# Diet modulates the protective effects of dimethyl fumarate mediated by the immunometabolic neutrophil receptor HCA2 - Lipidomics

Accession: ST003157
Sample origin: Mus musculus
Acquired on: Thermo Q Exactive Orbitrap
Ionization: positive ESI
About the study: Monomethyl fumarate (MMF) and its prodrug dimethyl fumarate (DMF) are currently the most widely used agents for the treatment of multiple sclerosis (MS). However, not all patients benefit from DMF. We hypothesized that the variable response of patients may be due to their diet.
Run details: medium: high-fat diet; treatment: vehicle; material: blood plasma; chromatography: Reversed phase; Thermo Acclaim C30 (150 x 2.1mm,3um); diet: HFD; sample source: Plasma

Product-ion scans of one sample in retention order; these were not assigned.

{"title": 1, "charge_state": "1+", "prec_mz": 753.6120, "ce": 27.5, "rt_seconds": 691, "ions": [[184.0739,100.0],[91.9490,5.3],[71.0858,3.6],[91.9553,3.6],[86.0965,3.2],[57.0703,2.9]]}

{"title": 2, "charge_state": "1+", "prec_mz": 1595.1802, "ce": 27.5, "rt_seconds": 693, "ions": [[625.5179,100.0],[146.9822,70.8],[626.5222,67.8],[749.5113,45.9],[808.5858,41.0],[809.5881,35.8],[750.5125,34.8],[603.5366,23.0],[604.5414,13.8],[184.0738,13.7],[198.0894,7.1],[465.2385,4.4],[1288.9408,3.5],[476.7885,3.3],[1516.1664,3.3],[813.8245,3.2],[813.2319,3.0],[352.7634,2.3]]}

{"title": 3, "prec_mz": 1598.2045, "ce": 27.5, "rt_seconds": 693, "ions": [[184.0739,100.0],[146.9826,13.0],[185.0770,11.1],[625.5219,9.7],[626.5276,7.1],[749.5144,5.4],[603.5359,4.0],[808.5958,4.0],[649.5204,3.5],[750.5262,3.3],[124.9997,3.2],[390.0106,3.0],[305.4409,2.6],[209.7823,2.2],[188.7971,2.1],[171.8781,2.0]]}

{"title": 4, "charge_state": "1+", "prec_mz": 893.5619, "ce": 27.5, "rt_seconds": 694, "ions": [[625.5184,100.0],[146.9823,91.0],[749.5111,46.6],[91.9510,46.5],[86.0967,37.6],[808.5789,27.8],[710.5734,23.9],[603.5322,23.3],[866.7079,9.9],[73.9723,9.9],[303.7276,9.7],[631.0590,9.5],[186.0635,9.5]]}

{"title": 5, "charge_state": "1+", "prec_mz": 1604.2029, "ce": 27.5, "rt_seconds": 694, "ions": [[184.0744,100.0],[146.9816,95.6],[625.5219,79.8],[759.5334,68.0],[760.5390,54.7],[626.5231,47.2],[808.5858,44.0],[749.5115,38.0],[604.5533,30.1],[1335.7104,29.9],[750.5190,25.6],[221.2939,19.1],[279.1161,18.7],[134.5814,18.5],[226.6445,17.2],[231.3879,16.8],[174.9344,16.3],[159.4237,15.8]]}

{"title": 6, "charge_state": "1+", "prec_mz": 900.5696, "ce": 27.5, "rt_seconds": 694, "ions": [[649.5169,100.0],[146.9822,57.2],[773.5131,29.5],[86.0968,28.1],[91.9498,19.3],[832.5832,16.6],[627.5363,7.4],[823.9503,6.9],[754.1850,6.3],[729.9086,6.3],[622.0444,5.8],[287.2847,5.1],[449.7850,4.9],[134.0710,4.6],[66.9635,4.2]]}

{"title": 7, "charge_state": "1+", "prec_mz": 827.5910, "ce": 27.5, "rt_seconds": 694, "ions": [[184.0740,100.0],[185.0778,24.9],[91.9515,20.3],[186.0787,17.3],[86.0965,7.3]]}

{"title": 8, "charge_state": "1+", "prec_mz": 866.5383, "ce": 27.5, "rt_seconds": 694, "ions": [[146.9824,100.0],[625.5209,78.3],[184.0738,65.4],[91.9529,56.2],[749.5092,51.7],[86.0969,44.3],[808.5750,38.3],[603.5312,32.5],[91.9479,19.4],[654.7404,18.1],[393.7487,15.3],[471.3122,13.8],[144.0003,13.5],[83.9438,13.0],[60.0282,11.2]]}

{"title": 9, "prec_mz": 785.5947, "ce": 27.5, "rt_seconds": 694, "ions": [[184.0739,100.0],[91.9504,5.9],[86.0968,4.0],[185.0774,3.7]]}

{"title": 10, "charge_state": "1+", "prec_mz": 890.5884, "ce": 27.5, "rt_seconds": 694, "ions": [[146.9823,100.0],[625.5161,57.6],[749.5091,27.5],[86.0971,25.2],[91.9484,24.4],[91.9543,23.1],[184.0748,22.8],[603.5384,22.7],[250.8439,13.5],[183.1053,13.0],[323.2925,13.0],[173.0084,11.9],[80.9365,11.2],[64.9019,10.1]]}

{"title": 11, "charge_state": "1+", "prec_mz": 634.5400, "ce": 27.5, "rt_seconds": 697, "ions": [[91.9510,100.0],[179.9969,27.5],[584.4169,26.6],[226.0990,24.3],[490.2662,23.4],[372.3396,23.1],[105.0398,22.8],[150.8463,22.3],[131.8677,21.8],[120.1611,20.6],[60.0437,18.8]]}

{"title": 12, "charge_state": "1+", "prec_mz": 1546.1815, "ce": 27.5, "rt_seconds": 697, "ions": [[184.0739,100.0],[903.2203,19.0],[459.2683,14.0],[453.2874,13.9],[381.6298,12.8],[424.0017,11.8],[253.3277,10.2],[300.0297,10.0],[224.9399,9.8],[177.6541,9.0],[155.4296,8.7],[186.0020,8.3],[145.9358,7.5],[151.9985,7.4]]}

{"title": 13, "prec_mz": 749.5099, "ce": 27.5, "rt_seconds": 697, "ions": [[184.0740,100.0],[185.0774,14.1],[86.0967,3.6]]}

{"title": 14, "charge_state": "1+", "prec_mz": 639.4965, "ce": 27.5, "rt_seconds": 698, "ions": [[91.9500,100.0],[270.3341,41.3],[109.1490,34.6],[325.3589,30.3]]}

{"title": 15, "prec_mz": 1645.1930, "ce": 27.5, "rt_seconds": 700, "ions": [[675.5352,100.0],[146.9822,73.4],[676.5392,71.8],[625.5190,62.3],[799.5214,37.4],[184.0738,36.4],[626.5256,32.8],[749.5117,31.5],[808.5873,23.5],[858.6020,23.5],[800.5278,22.3],[603.5385,19.4],[750.5168,15.5],[859.6063,15.4],[809.5892,12.4],[198.0896,10.8],[653.5501,10.0],[604.5388,8.8]]}

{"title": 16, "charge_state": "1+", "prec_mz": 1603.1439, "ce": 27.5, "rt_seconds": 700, "ions": [[675.5340,100.0],[676.5394,80.2],[799.5250,44.2],[184.0743,32.3],[146.9822,29.3],[800.5258,28.5],[858.6041,24.6],[859.6063,20.6],[653.5578,9.6],[654.5573,7.0],[610.8123,6.4],[311.8750,6.1],[338.4400,5.4],[519.7825,5.4],[407.8666,5.1],[180.7931,4.3],[203.3752,4.2],[255.3284,4.0]]}

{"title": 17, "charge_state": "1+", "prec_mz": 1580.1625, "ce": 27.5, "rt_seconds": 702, "ions": [[184.0739,100.0],[185.0777,4.9],[125.0002,2.5],[837.6252,2.2],[836.6254,2.0]]}

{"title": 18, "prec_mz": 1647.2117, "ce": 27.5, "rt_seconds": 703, "ions": [[184.0740,100.0],[651.5339,10.1],[146.9821,10.1],[675.5315,8.3],[652.5393,6.6],[775.5233,6.3],[834.6061,4.7],[676.5373,4.6],[185.0772,4.4],[198.0897,3.4],[776.5311,3.2],[124.9995,3.0],[799.5312,2.8],[836.6254,2.7]]}

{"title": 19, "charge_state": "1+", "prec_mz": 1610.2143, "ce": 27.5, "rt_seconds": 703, "ions": [[184.0740,100.0],[675.5375,3.6],[124.9998,2.9],[836.6178,2.3],[651.5393,2.0]]}

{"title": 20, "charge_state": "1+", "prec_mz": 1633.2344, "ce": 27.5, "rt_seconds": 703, "ions": [[184.0739,100.0],[675.5349,8.9],[146.9816,8.5],[185.0765,5.0],[799.5359,4.5],[124.9999,4.0],[613.5175,3.7],[198.0890,3.6],[676.5405,3.0],[1324.7964,2.9],[1504.0927,2.7],[858.5910,2.6],[800.5355,2.5],[950.9774,2.4],[1114.8622,2.4],[652.5416,2.3],[442.5733,2.2]]}

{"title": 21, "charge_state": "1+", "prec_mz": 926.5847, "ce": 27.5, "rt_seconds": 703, "ions": [[675.5342,100.0],[146.9823,40.9],[799.5273,31.8],[86.0966,28.0],[858.5972,12.8],[653.5551,11.0],[91.9492,6.0],[75.0591,5.6],[71.0732,2.7],[515.2531,2.5],[469.2692,2.2],[445.1702,2.0]]}

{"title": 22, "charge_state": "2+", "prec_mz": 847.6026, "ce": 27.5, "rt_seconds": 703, "ions": [[184.0739,100.0],[664.5392,12.8],[185.0773,9.7],[146.9818,4.9],[788.5432,4.9],[1521.5614,3.7],[1636.3936,3.7],[125.0002,2.7],[265.7216,2.4],[277.8067,2.4]]}

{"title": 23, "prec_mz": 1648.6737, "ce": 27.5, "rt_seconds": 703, "ions": [[184.0739,100.0],[125.0001,3.2],[836.6170,2.2],[812.6202,2.0]]}

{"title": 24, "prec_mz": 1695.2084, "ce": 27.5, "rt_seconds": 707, "ions": [[675.5340,100.0],[676.5381,49.0],[799.5270,37.4],[146.9821,21.4],[858.6014,20.8],[800.5310,20.5],[859.6072,12.6],[653.5516,10.3],[654.5579,4.7],[198.0898,4.6],[515.2530,3.1],[677.5397,2.1]]}

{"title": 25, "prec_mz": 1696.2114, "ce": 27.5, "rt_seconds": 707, "ions": [[676.5381,100.0],[675.5341,98.1],[800.5308,39.9],[799.5244,32.3],[677.5408,30.4],[146.9822,29.2],[859.6055,21.7],[858.6026,20.5],[801.5300,14.6],[654.5568,12.0],[653.5564,10.4],[860.6055,8.2],[198.0890,5.9],[515.2567,4.2],[516.2639,2.6],[1245.6041,2.5],[655.5601,2.5]]}

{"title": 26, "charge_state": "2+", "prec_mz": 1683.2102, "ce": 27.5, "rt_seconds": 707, "ions": [[675.5342,100.0],[858.5997,68.4],[799.5276,66.5],[676.5362,42.1],[859.6026,30.7],[800.5317,27.9],[651.5368,26.1],[834.5995,21.6],[775.5245,16.1],[652.5402,10.1],[653.5531,9.2],[835.6111,8.8],[776.5323,7.9],[629.5575,6.3],[677.5428,5.4],[836.6191,5.3],[860.6041,4.9],[509.0833,4.7]]}

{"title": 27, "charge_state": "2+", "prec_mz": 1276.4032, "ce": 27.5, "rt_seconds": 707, "ions": [[675.5342,100.0],[799.5269,44.4],[858.6011,37.5],[676.5375,26.6],[859.5986,14.2],[800.5331,13.4],[653.5518,8.7],[515.2585,3.1],[2242.0825,2.3]]}

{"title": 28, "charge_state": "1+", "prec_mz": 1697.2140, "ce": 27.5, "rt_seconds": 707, "ions": [[676.5378,100.0],[675.5350,66.0],[677.5403,45.3],[800.5344,37.0],[146.9822,31.6],[799.5274,21.2],[801.5388,20.5],[859.6089,15.4],[858.6031,13.8],[860.6097,10.6],[678.5477,9.8],[653.5489,8.9],[654.5581,8.7],[655.5637,7.9],[651.5373,7.5],[184.0738,6.9],[802.5355,5.7],[198.0898,5.6]]}

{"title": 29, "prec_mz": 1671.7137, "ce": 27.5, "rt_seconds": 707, "ions": [[184.0739,100.0],[675.5341,38.4],[676.5370,31.2],[651.5341,28.3],[146.9822,27.1],[652.5376,19.8],[799.5268,16.9],[800.5315,12.8],[775.5257,9.7],[776.5337,9.4],[834.5991,8.9],[859.6038,8.8],[835.6031,7.8],[858.5989,7.8],[198.0895,7.0],[653.5499,6.3],[836.6176,6.3],[629.5541,6.2]]}

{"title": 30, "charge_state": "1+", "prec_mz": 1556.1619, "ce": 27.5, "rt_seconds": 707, "ions": [[184.0739,100.0],[812.6153,2.6],[125.0000,2.6],[675.5402,2.4],[888.6456,2.4],[1520.2111,2.4],[727.4081,2.2],[584.5247,2.1],[992.4625,2.1],[729.4242,2.1],[269.5027,2.0]]}

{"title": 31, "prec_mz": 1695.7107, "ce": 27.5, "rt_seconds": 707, "ions": [[675.5344,100.0],[676.5377,77.0],[799.5244,36.5],[146.9822,30.5],[800.5298,28.7],[858.6019,20.3],[859.6053,19.9],[653.5514,9.2],[654.5582,8.2],[677.5410,5.9],[198.0900,5.7],[801.5356,4.2],[515.2578,3.4],[860.6080,2.4]]}

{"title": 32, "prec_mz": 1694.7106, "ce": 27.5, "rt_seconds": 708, "ions": [[675.5345,100.0],[799.5276,37.9],[858.6008,21.6],[146.9822,16.9],[653.5521,11.5],[676.5374,10.4],[800.5311,5.0],[198.0896,3.6],[515.2535,3.3],[859.6036,2.8]]}

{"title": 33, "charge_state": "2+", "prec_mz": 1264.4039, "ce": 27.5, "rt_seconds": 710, "ions": [[675.5345,100.0],[799.5278,49.3],[858.5994,37.9],[651.5342,34.2],[676.5399,30.9],[834.6025,20.8],[775.5261,20.2],[800.5330,15.1],[859.6040,12.1],[653.5523,10.0],[652.5368,9.8],[776.5298,6.7],[835.6069,5.6],[629.5545,4.3],[677.5450,3.5],[198.0890,3.3],[654.5553,3.2],[1449.0905,2.3]]}

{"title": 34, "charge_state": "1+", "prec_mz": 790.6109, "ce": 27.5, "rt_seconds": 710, "ions": [[184.0740,100.0],[86.0967,4.5],[186.0783,2.7],[185.0776,2.5]]}

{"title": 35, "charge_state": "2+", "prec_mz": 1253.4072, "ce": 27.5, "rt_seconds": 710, "ions": [[651.5354,100.0],[675.5338,76.9],[652.5400,62.1],[775.5273,53.8],[834.6033,50.6],[676.5360,50.2],[799.5266,40.3],[835.6046,37.5],[776.5305,36.0],[858.6046,35.4],[184.0737,21.6],[859.6068,21.3],[800.5330,20.8],[629.5541,15.4],[653.5476,13.1],[836.6183,11.1],[677.5443,9.9],[860.6082,9.6]]}

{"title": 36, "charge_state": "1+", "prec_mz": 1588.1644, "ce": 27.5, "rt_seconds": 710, "ions": [[184.0739,100.0],[1388.2587,3.2],[124.9999,2.7],[1421.7024,2.7],[622.0524,2.7],[1179.0997,2.5],[920.6120,2.5],[185.0768,2.4],[812.6207,2.4],[373.9700,2.2],[611.0043,2.2],[465.5028,2.1],[327.6934,2.1]]}

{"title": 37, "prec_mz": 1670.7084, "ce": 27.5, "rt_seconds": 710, "ions": [[675.5345,100.0],[651.5342,63.5],[146.9822,42.0],[799.5273,39.2],[775.5280,31.7],[834.6025,21.4],[858.6028,21.3],[676.5360,15.6],[629.5511,14.2],[653.5505,9.3],[800.5301,8.1],[652.5384,7.6],[198.0901,6.9],[859.6223,5.8],[835.6149,4.8],[184.0737,4.4],[776.5328,3.7],[469.2725,2.5]]}

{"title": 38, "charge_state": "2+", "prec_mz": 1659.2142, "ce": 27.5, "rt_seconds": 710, "ions": [[675.5348,100.0],[651.5336,78.0],[858.6062,73.0],[834.6028,58.2],[676.5364,56.9],[799.5304,56.6],[775.5284,49.8],[859.6027,45.8],[652.5407,31.2],[835.6070,30.7],[800.5353,27.6],[776.5365,25.0],[2654.0120,15.7],[3201.3101,15.3],[677.5493,15.3],[2549.9197,14.6],[515.2600,13.6],[3092.3433,12.7]]}

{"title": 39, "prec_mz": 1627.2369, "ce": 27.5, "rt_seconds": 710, "ions": [[184.0738,100.0],[185.0768,14.5],[146.9815,7.9],[675.5348,6.6],[186.0787,5.4],[676.5406,5.0],[124.9998,3.9],[651.5293,3.9],[1372.8230,3.8],[652.5366,3.6],[946.6027,3.6],[595.2977,3.4],[536.0240,3.0],[232.8021,2.9],[406.8446,2.7],[198.0892,2.2],[209.2185,2.2]]}

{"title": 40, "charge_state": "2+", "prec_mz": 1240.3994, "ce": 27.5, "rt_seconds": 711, "ions": [[651.5353,100.0],[675.5361,56.0],[834.5992,41.1],[775.5251,38.0],[676.5353,38.0],[799.5286,36.3],[652.5438,35.7],[625.5200,30.2],[800.5350,24.8],[776.5372,18.4],[808.5845,17.8],[749.5143,16.7],[184.0731,16.3],[626.5183,15.7],[835.6084,15.6],[858.6077,15.1],[809.5915,13.1],[629.5596,12.2]]}

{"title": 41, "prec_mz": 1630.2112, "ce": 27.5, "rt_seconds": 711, "ions": [[184.0739,100.0],[146.9816,10.7],[676.5312,6.1],[651.5360,5.4],[919.8825,5.1],[280.5794,4.8],[1087.2825,4.7],[649.1309,4.6],[124.9994,4.3],[675.5383,4.2],[430.3334,3.7],[292.1056,3.5],[253.4205,3.5],[288.5125,3.4],[146.9917,2.9],[145.9128,2.7]]}

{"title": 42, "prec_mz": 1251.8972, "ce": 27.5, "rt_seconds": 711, "ions": [[675.5352,100.0],[146.9821,94.9],[91.9506,78.4],[799.5201,29.8],[651.5259,26.8],[676.5438,18.5],[625.5172,15.3],[651.6290,13.8],[858.5867,13.1],[407.1858,11.4],[291.1898,9.0],[414.2848,8.7],[279.8691,8.7],[185.8239,8.5],[653.7924,8.3],[300.1943,8.0]]}

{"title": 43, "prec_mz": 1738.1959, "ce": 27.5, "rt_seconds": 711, "ions": [[675.5320,100.0],[651.5339,59.8],[799.5236,59.4],[146.9818,44.3],[775.5267,34.5],[834.6064,32.8],[858.6010,29.0],[676.5417,22.1],[629.5562,22.1],[653.5581,14.5],[649.5223,13.6],[300.5140,10.2],[550.8773,10.0],[284.3562,9.3],[336.1757,9.3],[210.3584,9.3],[304.7204,9.1],[211.0701,8.9]]}

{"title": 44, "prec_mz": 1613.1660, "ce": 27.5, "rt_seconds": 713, "ions": [[184.0739,100.0],[675.5400,6.0],[651.5416,6.0],[146.9823,5.9],[185.0769,3.7],[837.6172,3.2],[676.5427,3.1],[775.5349,2.9],[870.5610,2.7],[125.0003,2.5],[724.8096,2.5],[464.2299,2.3],[648.4203,2.2],[472.0506,2.1]]}

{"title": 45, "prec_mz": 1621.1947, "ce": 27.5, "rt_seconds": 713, "ions": [[651.5374,100.0],[146.9821,99.3],[184.0742,89.8],[625.5168,62.9],[652.5399,48.4],[775.5383,42.6],[776.5383,32.8],[626.5212,31.8],[834.5918,30.1],[675.5371,29.3],[749.5131,24.0],[237.3198,17.3],[153.8565,13.4],[146.1218,12.7],[168.5694,12.3],[168.8014,12.3],[131.8579,12.2],[115.6444,10.2]]}

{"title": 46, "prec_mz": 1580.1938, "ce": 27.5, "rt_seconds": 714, "ions": [[184.0739,100.0],[651.5389,35.7],[709.5166,30.0],[146.9816,26.6],[834.6078,14.6],[768.6030,12.6],[594.4809,10.3],[1000.5131,9.3],[260.5425,6.7],[182.7777,5.6],[213.2456,5.6],[162.8081,5.5],[135.7397,5.0],[123.2270,4.7]]}

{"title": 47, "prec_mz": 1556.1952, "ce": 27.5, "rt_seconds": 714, "ions": [[184.0739,100.0],[146.9822,4.7],[1165.5508,4.3],[1296.6644,4.0],[684.5073,3.5],[301.5992,3.0],[198.0893,2.9],[292.4852,2.8],[318.1292,2.5],[199.7098,2.5],[170.8369,2.4],[268.6991,2.3],[173.8533,2.1]]}

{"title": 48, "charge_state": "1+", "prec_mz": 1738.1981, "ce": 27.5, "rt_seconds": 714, "ions": [[675.5342,100.0],[146.9817,53.6],[651.5345,53.3],[676.5436,42.5],[799.5310,41.3],[858.6023,39.2],[775.5262,33.3],[652.5376,20.1],[776.5225,20.1],[1076.7419,19.2],[779.8408,18.1],[1579.7000,17.7],[800.5341,17.6],[834.5911,16.5],[980.9083,15.2],[383.9501,13.8],[434.3777,12.7],[260.6934,12.2]]}

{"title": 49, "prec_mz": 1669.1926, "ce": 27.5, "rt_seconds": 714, "ions": [[675.5381,100.0],[146.9820,64.8],[651.5392,51.7],[649.5173,50.8],[676.5365,42.9],[799.5227,39.8],[1429.6270,38.6],[800.5293,32.8],[1162.6526,31.0],[741.7413,30.5],[324.4693,23.4],[245.6866,18.4],[169.0917,15.9],[130.1242,12.7],[123.0237,12.4],[115.6353,11.3]]}

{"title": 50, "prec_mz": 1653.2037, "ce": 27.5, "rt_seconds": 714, "ions": [[184.0733,100.0],[675.5353,61.4],[676.5390,42.8],[146.9818,36.7],[799.5191,30.9],[651.5319,22.3],[185.0766,20.3],[652.5486,18.7],[925.4970,16.6],[419.4614,16.4],[502.9187,14.6],[389.6438,13.5],[354.0670,12.8],[264.8139,12.7],[309.0473,12.4],[218.0053,10.6],[187.7660,10.1],[148.6193,9.7]]}

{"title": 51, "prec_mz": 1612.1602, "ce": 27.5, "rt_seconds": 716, "ions": [[184.0740,100.0],[652.5368,7.8],[651.5335,7.5],[675.5371,7.5],[146.9818,7.3],[742.5656,5.8],[544.1923,5.2],[411.7989,5.0],[275.7018,4.4],[138.0076,3.5],[130.7542,3.1]]}

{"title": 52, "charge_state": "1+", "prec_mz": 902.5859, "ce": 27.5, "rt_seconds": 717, "ions": [[651.5343,100.0],[146.9823,89.5],[86.0967,37.3],[775.5265,36.5],[834.6019,23.8],[629.5527,23.2],[91.9485,4.1],[491.2569,4.0],[81.0707,3.2],[684.3927,2.8],[466.3025,2.2]]}

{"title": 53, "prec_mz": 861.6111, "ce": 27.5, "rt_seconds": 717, "ions": [[146.9823,100.0],[678.5494,72.3],[91.9514,65.4],[86.0967,50.2],[184.0742,20.2],[677.5424,20.1],[656.5638,14.8],[87.0997,11.5],[836.9690,10.2],[148.9877,8.6],[763.1837,7.8],[216.2034,6.8]]}

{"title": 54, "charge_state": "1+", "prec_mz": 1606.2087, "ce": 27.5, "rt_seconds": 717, "ions": [[184.0737,100.0],[146.9816,26.7],[676.5414,24.7],[675.5384,22.5],[709.5128,21.8],[710.5253,20.5],[626.2869,12.0],[768.5768,11.5],[985.7311,10.7],[520.9874,9.6],[283.9976,9.3],[494.4635,9.3],[494.5368,9.0],[279.7506,7.5]]}

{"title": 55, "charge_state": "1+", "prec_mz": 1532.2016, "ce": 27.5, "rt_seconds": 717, "ions": [[184.0740,100.0],[713.3380,4.5],[444.4124,4.3],[216.4840,3.8],[160.3826,3.2]]}

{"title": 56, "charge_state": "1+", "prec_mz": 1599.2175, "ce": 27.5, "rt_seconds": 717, "ions": [[184.0739,100.0],[1289.1061,5.8],[1216.0577,5.8],[185.0773,4.4],[146.9817,4.2],[619.7717,3.9],[197.5878,3.6],[232.7593,3.3],[213.2067,3.3],[125.0006,3.1],[120.0371,3.0],[177.3475,2.8],[119.8851,2.2]]}

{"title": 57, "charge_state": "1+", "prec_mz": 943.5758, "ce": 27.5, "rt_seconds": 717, "ions": [[91.9498,100.0],[675.5345,93.1],[799.5202,43.0],[146.9821,39.8],[91.9560,27.5],[86.0965,24.4],[858.6021,18.5],[788.6937,16.8],[594.8169,16.6],[559.4184,15.1],[364.9660,15.0],[168.9035,13.9],[276.2185,11.8]]}

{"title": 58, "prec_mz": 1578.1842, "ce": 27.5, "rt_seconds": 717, "ions": [[675.5391,100.0],[683.4999,78.6],[799.5272,77.4],[184.0732,70.6],[146.9824,56.0],[974.0358,53.0],[583.0635,49.2],[341.2126,46.1],[351.6336,43.7],[422.3361,43.2],[571.9578,42.0],[340.5623,41.0],[368.0770,40.3],[246.5247,39.9],[224.5801,35.2],[263.5026,34.9],[128.0368,31.5],[168.9555,29.6]]}

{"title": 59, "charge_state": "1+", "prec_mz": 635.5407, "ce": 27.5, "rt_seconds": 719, "ions": [[91.9536,100.0],[91.9481,68.8],[307.3008,58.5],[95.0863,44.8],[585.6354,44.2],[558.6581,42.2],[153.0223,35.7],[309.0430,35.3],[101.8540,35.2],[69.0338,29.9],[104.0424,28.4],[60.9277,28.0]]}

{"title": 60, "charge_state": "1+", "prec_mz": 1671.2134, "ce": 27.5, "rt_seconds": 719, "ions": [[675.5327,100.0],[146.9825,61.2],[651.5363,54.5],[652.5372,48.1],[676.5373,48.1],[799.5312,42.4],[834.6038,30.2],[775.5330,26.6],[800.5325,26.4],[184.0737,16.5],[1618.5164,16.4],[1148.1781,15.6],[858.6127,14.0],[859.6111,13.7],[630.5660,13.6],[653.5516,12.8],[776.5331,12.0],[414.8984,10.8]]}

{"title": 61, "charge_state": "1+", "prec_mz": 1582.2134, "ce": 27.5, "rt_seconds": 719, "ions": [[184.0740,100.0],[709.5247,12.4],[146.9818,12.1],[710.5318,8.1],[768.5893,6.3],[704.2964,5.5],[592.7343,5.0],[770.4108,4.2],[615.6638,4.1],[317.0440,3.7],[280.0888,3.7],[237.8289,3.4],[125.6022,2.6],[153.3459,2.4],[111.9660,2.4]]}

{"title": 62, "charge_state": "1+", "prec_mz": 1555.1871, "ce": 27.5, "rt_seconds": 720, "ions": [[146.9814,100.0],[709.5194,94.4],[625.5148,83.5],[652.5381,81.4],[1283.5170,79.8],[762.5546,77.9],[479.5279,76.2],[991.2231,75.8],[651.5466,70.4],[683.5063,70.0],[1096.0424,67.9],[646.8049,65.1],[499.9654,60.8],[292.7410,57.7],[184.0749,53.5],[231.4579,50.1],[279.6264,49.1],[148.1776,41.4]]}

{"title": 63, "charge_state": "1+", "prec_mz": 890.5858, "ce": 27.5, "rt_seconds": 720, "ions": [[146.9821,100.0],[639.5331,65.6],[86.0967,42.9],[91.9490,38.1],[763.5269,34.6],[625.5185,28.9],[617.5577,22.4],[822.5952,20.1],[184.0729,15.8],[294.7086,14.4],[303.3402,14.0]]}

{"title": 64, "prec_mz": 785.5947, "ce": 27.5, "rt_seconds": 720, "ions": [[184.0739,100.0],[185.0777,12.7],[86.0969,8.6],[162.9568,6.3],[91.9485,5.1],[91.9543,4.8],[726.4916,3.1],[357.1401,3.0],[779.5850,2.9],[409.2538,2.5],[424.6992,2.5],[303.3512,2.3],[322.0214,2.3],[247.8876,2.2]]}

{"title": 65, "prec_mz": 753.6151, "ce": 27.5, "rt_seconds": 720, "ions": [[184.0740,100.0],[91.9512,12.0],[444.7416,3.1],[253.9258,3.0],[86.0967,2.9]]}

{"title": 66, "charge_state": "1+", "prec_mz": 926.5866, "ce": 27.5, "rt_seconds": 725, "ions": [[675.5338,100.0],[146.9822,39.6],[799.5284,29.3],[86.0967,23.3],[91.9509,13.7],[653.5516,13.5],[858.5905,11.9],[75.0588,4.5],[800.1279,3.2],[602.7986,3.1],[95.0862,3.0],[202.1590,2.9],[178.1704,2.9],[139.1094,2.7]]}

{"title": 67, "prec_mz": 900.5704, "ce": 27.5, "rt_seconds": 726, "ions": [[649.5181,100.0],[146.9822,60.5],[91.9509,47.0],[773.5104,33.4],[86.0967,28.9],[832.5865,18.4],[859.4907,13.8],[184.0749,11.7],[124.1065,10.0]]}

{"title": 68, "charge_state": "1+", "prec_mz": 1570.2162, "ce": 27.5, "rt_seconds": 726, "ions": [[184.0741,100.0],[1485.3346,14.1],[297.5701,9.8],[239.8667,9.8],[326.0960,9.6],[262.3298,8.8],[165.4833,7.8],[140.3536,7.6]]}

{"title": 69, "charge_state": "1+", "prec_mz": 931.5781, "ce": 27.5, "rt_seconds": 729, "ions": [[663.5329,100.0],[91.9536,95.0],[146.9826,58.2],[91.9475,51.8],[431.5145,31.1],[267.9840,31.0],[73.0713,28.4],[96.9238,26.8],[136.1582,23.5]]}

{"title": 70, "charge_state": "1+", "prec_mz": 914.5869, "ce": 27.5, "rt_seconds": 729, "ions": [[663.5353,100.0],[146.9822,45.3],[787.5286,30.6],[86.0967,21.5],[846.6104,14.6],[91.9500,10.2],[641.5549,8.4],[184.0744,7.9],[355.3217,4.0],[299.0700,3.2],[600.0292,3.1],[489.2410,3.0],[88.9222,2.8],[326.0279,2.6]]}

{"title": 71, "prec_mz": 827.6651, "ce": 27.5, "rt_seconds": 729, "ions": [[184.0739,100.0],[185.0776,19.0],[186.0782,13.5],[86.0967,4.2],[91.9541,2.8]]}

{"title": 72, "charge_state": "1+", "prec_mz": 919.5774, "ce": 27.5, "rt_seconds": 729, "ions": [[91.9489,100.0],[651.5314,74.8],[91.9549,59.2],[146.9826,46.0],[291.1248,34.1],[86.0968,34.0],[570.8964,32.9],[184.8175,31.9],[233.7707,29.8]]}

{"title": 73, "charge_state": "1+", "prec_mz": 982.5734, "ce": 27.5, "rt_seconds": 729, "ions": [[663.5353,100.0],[91.9523,83.6],[846.5872,34.9],[86.0966,32.0],[146.9826,30.8],[200.1518,21.8]]}

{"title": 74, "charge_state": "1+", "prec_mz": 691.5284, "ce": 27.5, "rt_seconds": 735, "ions": [[691.5298,100.0],[91.9511,10.7],[355.2626,6.8],[184.0751,4.4],[337.2772,3.2],[147.8489,2.9],[334.1921,2.6]]}
